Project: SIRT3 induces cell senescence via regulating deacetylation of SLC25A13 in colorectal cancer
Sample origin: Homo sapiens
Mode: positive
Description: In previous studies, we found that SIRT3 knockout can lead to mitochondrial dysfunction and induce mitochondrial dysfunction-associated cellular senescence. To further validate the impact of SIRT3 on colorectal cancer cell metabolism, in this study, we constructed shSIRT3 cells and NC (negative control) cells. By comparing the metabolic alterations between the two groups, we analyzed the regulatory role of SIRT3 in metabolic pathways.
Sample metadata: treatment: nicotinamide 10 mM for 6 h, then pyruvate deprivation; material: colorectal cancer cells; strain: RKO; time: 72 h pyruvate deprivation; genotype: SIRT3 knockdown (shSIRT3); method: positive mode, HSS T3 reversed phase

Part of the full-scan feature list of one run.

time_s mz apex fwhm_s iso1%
83 198.9733 9.5e5 4 -
83 238.8613 8.8e5 18 -
83 121.1220 8.2e5 7 -
83 336.8374 8.0e5 3 -
83 346.0255 7.5e5 4 -
83 314.9597 7.1e5 5 -
83 274.9889 7.1e5 4 -
83 113.0575 6.2e5 24 -
83 332.0721 6.0e5 8 -
83 91.0391 5.7e5 5 -
83 274.8376 5.5e5 3 -
83 83.0858 5.4e5 7 -
83 400.8033 5.3e5 3 -
83 232.9576 5.1e5 9 -
83 358.8192 4.7e5 3 -
83 139.1110 4.0e5 5 -
83 438.7770 3.6e5 3 -
84 222.8875 3.3e6 18 -
84 279.1171 3.2e6 4 -
84 222.0960 2.1e6 6 -
84 189.0150 1.9e6 3 -
84 253.0069 1.9e6 7 -
84 200.9057 1.5e6 5 -
84 260.0516 1.4e6 6 -
84 86.0966 1.4e6 6 -
84 133.0589 1.3e6 4 -
84 265.1251 1.3e6 5 -
84 322.8607 8.5e5 4 -
84 146.0428 7.3e5 4 -
84 360.0667 6.1e5 3 -
84 234.9964 5.7e5 5 -
84 298.8167 5.6e5 3 -
84 265.2508 5.0e5 6 -
84 140.9941 4.9e5 4 -
84 137.0590 3.4e5 5 -
85 252.1064 3.1e6 3 -
85 93.0547 3.0e6 4 -
85 365.1033 2.1e6 4 -
85 126.0545 1.5e6 19 -
85 234.0961 1.5e6 3 -
